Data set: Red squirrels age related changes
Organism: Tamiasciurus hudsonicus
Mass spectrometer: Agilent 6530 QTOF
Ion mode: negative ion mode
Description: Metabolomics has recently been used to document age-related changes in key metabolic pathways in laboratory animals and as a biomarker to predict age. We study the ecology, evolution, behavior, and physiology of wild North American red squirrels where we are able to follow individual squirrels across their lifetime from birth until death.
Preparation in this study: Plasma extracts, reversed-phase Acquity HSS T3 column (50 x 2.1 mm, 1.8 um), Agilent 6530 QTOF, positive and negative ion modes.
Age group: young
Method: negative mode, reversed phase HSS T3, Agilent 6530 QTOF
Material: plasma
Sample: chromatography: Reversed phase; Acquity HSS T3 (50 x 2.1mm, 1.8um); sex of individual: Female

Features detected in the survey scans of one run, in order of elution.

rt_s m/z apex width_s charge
65 213.889 4.4e3 15 1
65 247.043 3.9e3 5 -
65 258.998 2.3e3 5 -
65 238.033 2.1e3 6 -
66 288.916 1.8e3 4 -
66 315.033 1.3e3 6 -
66 312.938 1.2e3 5 -
66 154.918 1.8e3 10 -
66 254.979 1.3e3 7 -
67 203.018 3.3e3 7 -
67 192.995 2.3e3 3 -
67 169.043 2.3e3 5 -
67 286.931 1.4e3 3 -
67 264.071 2.1e3 5 -
67 248.984 1.9e3 4 -
67 187.000 1.5e3 3 -
67 131.037 1.2e3 17 -
68 387.021 1.2e3 9 -
71 195.810 5.7e3 10 -
71 197.807 7.1e3 9 -
71 229.032 4.1e3 14 -
71 236.968 3.4e3 14 -
71 279.857 2.6e3 6 -
71 255.822 2.3e3 16 -
72 167.003 4.9e3 4 -
72 196.023 3.9e3 7 1
72 199.804 3.6e3 9 -
72 277.860 2.9e3 8 -
72 257.819 2.2e3 15 -
72 331.090 1.4e3 5 -
73 185.994 6.4e3 8 -
73 280.064 6.2e3 4 -
73 290.875 5.3e3 6 1
73 268.059 4.9e3 3 -
73 308.098 2.9e3 5 1
73 288.877 5.5e3 6 -
73 247.985 4.4e3 7 -
73 396.115 4.1e3 6 1
73 257.076 3.7e3 3 -
73 164.012 3.1e3 5 -
73 187.992 2.2e3 8 -
73 166.012 1.4e3 7 -
73 418.098 1.3e3 7 -
74 302.049 1.8e3 6 -
74 244.055 1.3e3 4 -
74 288.120 2.2e3 6 -
75 982.993 3.7e3 2 -
76 71.014 1.8e3 5 -
76 193.018 1.7e3 4 -
77 173.008 3.8e3 10 -
77 171.040 2.1e3 6 -
77 219.012 2.0e3 7 -
77 160.061 3.1e3 6 -
77 248.992 2.1e3 3 -
77 270.974 1.9e3 14 -
78 263.039 2.5e3 4 1
78 187.005 2.5e3 7 -
78 327.028 1.5e3 6 -
78 419.107 1.2e3 4 1
78 354.079 1.2e3 4 -
78 291.038 2.8e3 3 -
78 395.094 2.1e3 4 -
78 155.016 1.9e3 9 -
79 269.077 3.0e3 6 -
79 218.041 1.2e3 7 -
80 188.056 4.2e3 5 -
80 159.029 1.9e3 13 -
80 441.085 1.8e3 7 1
80 111.018 1.3e3 10 -
80 174.977 6.0e3 14 -
80 238.025 5.6e3 7 1
80 320.075 4.3e3 4 1
80 385.101 3.9e3 6 -
80 216.042 3.5e3 6 -
80 191.022 3.3e3 8 -
80 407.083 3.2e3 7 -
80 342.057 2.6e3 6 -
80 300.015 2.6e3 5 -
80 205.036 2.5e3 10 -
81 257.028 4.3e3 4 -
81 176.975 2.1e3 8 -
81 470.129 2.0e3 6 1
81 99.009 1.4e3 8 -
81 360.128 1.3e3 9 -
81 306.055 3.6e3 10 -
81 185.008 3.1e3 9 -
82 136.992 3.2e3 6 -
82 230.996 2.1e3 6 -
83 341.030 4.3e3 7 -
83 511.143 3.8e3 6 1
83 311.050 2.5e3 5 -
84 282.038 3.4e3 3 -
84 260.027 2.7e3 4 -
84 374.152 1.9e3 4 -
84 282.078 1.9e3 2 -
85 347.109 4.7e3 3 -
85 274.086 1.3e3 5 -
87 147.027 3.5e3 6 -
87 283.102 3.2e3 10 -
87 297.057 1.4e3 9 -
